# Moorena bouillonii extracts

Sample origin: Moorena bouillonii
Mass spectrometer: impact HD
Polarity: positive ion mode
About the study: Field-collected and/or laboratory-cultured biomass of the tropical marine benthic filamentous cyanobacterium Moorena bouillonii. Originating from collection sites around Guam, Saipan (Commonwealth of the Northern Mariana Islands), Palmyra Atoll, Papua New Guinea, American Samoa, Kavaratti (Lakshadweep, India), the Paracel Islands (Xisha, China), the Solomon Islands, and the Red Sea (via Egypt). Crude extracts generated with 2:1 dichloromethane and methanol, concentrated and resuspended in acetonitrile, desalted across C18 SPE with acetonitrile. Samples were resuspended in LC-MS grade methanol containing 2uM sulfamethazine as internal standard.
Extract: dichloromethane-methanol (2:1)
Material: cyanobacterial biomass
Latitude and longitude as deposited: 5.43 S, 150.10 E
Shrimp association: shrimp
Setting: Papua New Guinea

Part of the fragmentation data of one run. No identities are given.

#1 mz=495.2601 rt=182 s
8-33%: 97.035, 127.006, 155.004, 254.196, 381.303, 468.266
33-100%: 113.032, 212.067, 268.097, 467.264

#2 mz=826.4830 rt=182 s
8-33%: 128.081, 213.142, 359.133, 384.286, 445.194
33-100%: 156.079, 256.176, 383.283, 444.190, 571.292

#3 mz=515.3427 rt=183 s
0-8%: 276.181, 390.245
8-33%: 389.242
33-100%: 388.239, 515.342

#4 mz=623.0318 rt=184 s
8-33%: 331.944, 393.964, 413.970, 415.966, 455.982, 475.990, 558.015
33-100%: 477.986, 540.004, 623.032

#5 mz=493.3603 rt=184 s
8-33%: 97.035, 212.067, 236.185, 254.196, 268.098, 316.216, 334.227, 467.264
33-100%: 113.032, 381.303

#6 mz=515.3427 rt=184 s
0-8%: 276.180
8-33%: 389.242
33-100%: 388.238, 515.342

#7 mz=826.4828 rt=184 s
8-33%: 116.043, 128.082, 213.141, 359.134, 384.286, 571.293
33-100%: 156.079, 256.176, 383.282, 444.190

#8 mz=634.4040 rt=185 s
0-8%: 224.147, 253.089, 395.219, 489.289, 603.383
8-33%: 248.111, 362.186, 394.211, 602.380
33-100%: 634.404

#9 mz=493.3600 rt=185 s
0-8%: 100.083, 114.035, 363.292
8-33%: 236.185, 254.197, 316.216, 334.228, 381.303, 382.307
33-100%: 113.032

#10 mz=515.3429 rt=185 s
0-8%: 276.180, 390.245
8-33%: 389.242
33-100%: 388.239, 515.342

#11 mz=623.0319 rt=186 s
8-33%: 393.964, 413.970, 415.966, 455.983, 475.989, 477.985, 541.006, 558.014
33-100%: 540.004, 623.032

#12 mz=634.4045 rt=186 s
0-8%: 224.148, 253.089, 395.216, 489.290, 521.318
8-33%: 248.111, 362.186, 394.213, 602.377
33-100%: 634.404

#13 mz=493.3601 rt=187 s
0-8%: 114.035, 255.199
8-33%: 100.083, 236.185, 254.197, 316.216, 334.228, 381.303, 382.307
33-100%: 113.032

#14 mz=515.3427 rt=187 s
0-8%: 276.180, 390.244
8-33%: 389.242
33-100%: 388.238, 515.343

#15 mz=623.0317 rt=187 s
8-33%: 331.943, 393.963, 413.971, 415.966, 455.983, 475.990, 477.985, 558.014
33-100%: 540.004, 623.032

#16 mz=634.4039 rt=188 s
0-8%: 224.149, 253.090, 363.191, 489.291, 603.379
8-33%: 248.111, 362.185, 394.213, 602.375
33-100%: 634.404

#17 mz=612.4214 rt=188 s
0-8%: 152.047, 226.127
8-33%: 211.134, 225.152
33-100%: 210.131, 224.148

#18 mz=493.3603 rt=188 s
0-8%: 100.083, 114.036, 363.291, 382.305
8-33%: 236.185, 254.197, 316.216, 334.227, 381.303
33-100%: 113.032

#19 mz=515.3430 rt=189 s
0-8%: 276.180
8-33%: 389.242
33-100%: 388.238, 515.343

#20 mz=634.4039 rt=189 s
0-8%: 253.090, 475.276, 489.290, 507.302, 603.378
8-33%: 248.111, 362.185, 394.213, 602.377
33-100%: 634.404

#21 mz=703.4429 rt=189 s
0-8%: 220.150, 332.213, 445.300, 519.293, 701.324
8-33%: 427.287, 428.290, 542.354, 543.355
33-100%: 703.442

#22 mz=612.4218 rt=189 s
0-8%: 142.099, 152.047, 226.126, 580.395
8-33%: 211.135, 225.151
33-100%: 210.131, 224.148

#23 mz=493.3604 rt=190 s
0-8%: 114.036, 363.292, 382.307
8-33%: 100.083, 236.185, 254.197, 316.216, 334.227, 381.303
33-100%: 113.032

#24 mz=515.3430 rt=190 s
0-8%: 276.180
8-33%: 389.243
33-100%: 388.239, 515.342

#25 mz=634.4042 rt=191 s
0-8%: 253.089, 280.139, 363.186, 475.274, 489.290
8-33%: 248.111, 362.186, 394.214, 602.376
33-100%: 634.404

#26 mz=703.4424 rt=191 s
0-8%: 186.105, 220.152, 332.212, 428.291, 445.296, 543.356, 544.356
8-33%: 427.288, 542.355
33-100%: 703.443

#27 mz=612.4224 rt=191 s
0-8%: 226.127, 580.395
8-33%: 211.133, 225.151
33-100%: 210.131, 224.148

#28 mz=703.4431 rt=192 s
0-8%: 220.148, 332.211, 428.290, 429.292, 445.298, 519.289, 543.360
8-33%: 427.288, 542.354
33-100%: 703.442

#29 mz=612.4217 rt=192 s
0-8%: 226.124
8-33%: 211.135, 225.152
33-100%: 210.131, 224.148

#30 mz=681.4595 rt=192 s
8-33%: 211.164, 406.308, 593.157, 678.393, 681.461
33-100%: 126.065, 180.118, 208.115, 239.160, 405.304

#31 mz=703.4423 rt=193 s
0-8%: 220.150, 428.291, 445.305, 519.290, 543.355, 544.358, 644.015
8-33%: 427.288, 542.355
33-100%: 703.442

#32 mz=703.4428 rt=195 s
0-8%: 429.288, 496.349, 519.293, 543.355, 644.010, 701.305
8-33%: 427.289, 428.291, 542.356
33-100%: 703.443

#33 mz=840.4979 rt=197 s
8-33%: 213.142, 359.133, 398.302, 445.195, 840.500
33-100%: 156.079, 270.192, 397.299, 444.190, 571.295

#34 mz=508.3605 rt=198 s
0-8%: 477.334
8-33%: 161.073, 179.105, 196.113, 267.164, 356.248, 444.306, 476.332
33-100%: 178.102, 266.161

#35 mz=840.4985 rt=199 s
8-33%: 213.143, 359.133, 398.301, 445.193, 840.496
33-100%: 156.079, 270.193, 397.299, 444.190, 571.294

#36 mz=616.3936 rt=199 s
8-33%: 262.127, 377.206, 455.983, 475.992, 477.986, 489.287, 540.005, 558.015
33-100%: 376.201, 616.391

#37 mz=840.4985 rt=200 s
8-33%: 213.142, 359.133, 398.301, 445.192, 840.498
33-100%: 156.079, 270.194, 397.299, 444.189, 571.294

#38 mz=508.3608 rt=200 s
0-8%: 445.309, 477.335
8-33%: 161.073, 179.087, 179.104, 356.250, 444.306, 476.332
33-100%: 178.102, 266.161

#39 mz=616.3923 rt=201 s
0-8%: 475.992, 477.986, 503.306
8-33%: 262.127, 377.205, 489.287, 540.005, 558.014
33-100%: 376.201, 616.393

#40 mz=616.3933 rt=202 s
0-8%: 475.990, 477.986, 504.308
8-33%: 262.128, 377.204, 489.293, 503.304, 540.003
33-100%: 376.202, 616.393

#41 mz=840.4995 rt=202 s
8-33%: 213.142, 270.193, 359.134, 398.301, 445.195, 840.496
33-100%: 156.079, 397.299, 444.189, 571.295

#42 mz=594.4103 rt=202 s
0-8%: 152.047, 240.144, 336.208
8-33%: 211.135, 225.151
33-100%: 210.131, 224.148

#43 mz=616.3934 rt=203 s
0-8%: 263.134, 477.984, 489.290, 504.310
8-33%: 262.127, 377.205, 503.306, 540.003
33-100%: 376.202, 616.393

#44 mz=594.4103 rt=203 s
0-8%: 152.047, 211.133, 240.144
8-33%: 225.151
33-100%: 210.131, 224.148

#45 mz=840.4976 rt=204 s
8-33%: 213.142, 359.133, 398.302, 445.195, 571.294, 840.500
33-100%: 156.079, 270.193, 397.299, 444.190

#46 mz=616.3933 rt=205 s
0-8%: 224.147, 263.130, 489.292, 504.310
8-33%: 262.128, 377.206, 503.307, 540.003
33-100%: 376.202, 616.393

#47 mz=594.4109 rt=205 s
0-8%: 211.134
8-33%: 225.151
33-100%: 210.131, 224.148

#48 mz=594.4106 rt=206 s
0-8%: 152.048, 211.135, 240.144
8-33%: 210.131, 225.151
33-100%: 224.148

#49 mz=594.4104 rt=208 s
0-8%: 152.047, 211.135, 240.144
8-33%: 210.131, 225.151
33-100%: 224.148

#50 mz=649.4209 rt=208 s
8-33%: 409.236, 489.289, 503.308, 521.317, 535.333, 616.392
33-100%: 262.127, 376.201, 408.230, 649.422

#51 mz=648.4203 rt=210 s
0-8%: 294.156, 377.206, 409.233, 503.306, 521.315, 616.392
8-33%: 262.127, 376.203, 408.229
33-100%: 648.420

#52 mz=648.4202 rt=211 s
0-8%: 377.206, 409.234, 489.290, 503.306, 535.334
8-33%: 262.128, 376.202, 408.229, 616.394
33-100%: 648.420

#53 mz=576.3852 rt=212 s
0-8%: 210.128, 400.277, 416.306
8-33%: 306.193, 429.276, 460.303, 545.362
33-100%: 428.271, 544.359, 576.386

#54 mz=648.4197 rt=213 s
0-8%: 224.148, 377.207, 409.234, 535.334, 616.393
8-33%: 262.127, 376.201, 408.230, 503.306
33-100%: 648.420

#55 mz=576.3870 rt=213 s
0-8%: 306.192, 348.210, 461.301, 545.363
8-33%: 210.130, 429.277, 460.299, 544.361
33-100%: 428.268, 576.385

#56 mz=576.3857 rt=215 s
0-8%: 210.132, 461.299, 545.369
8-33%: 224.148, 306.192, 428.275, 429.277, 460.297
33-100%: 544.360, 576.385

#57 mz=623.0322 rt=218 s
8-33%: 331.943, 393.964, 413.970, 415.965, 455.983, 475.990, 558.015
33-100%: 477.986, 540.004, 623.032

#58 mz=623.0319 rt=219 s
8-33%: 331.944, 393.963, 413.971, 415.966, 455.983, 475.990, 477.985, 558.015
33-100%: 540.004, 623.032

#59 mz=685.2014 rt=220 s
8-33%: 548.116, 596.155, 597.148, 621.144, 668.188, 669.188
33-100%: 593.153, 594.153, 595.151, 667.190

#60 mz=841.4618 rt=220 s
0-8%: 425.206, 426.214, 439.225, 667.365, 721.412, 769.432, 783.339, 784.342, 785.328
33-100%: 841.460
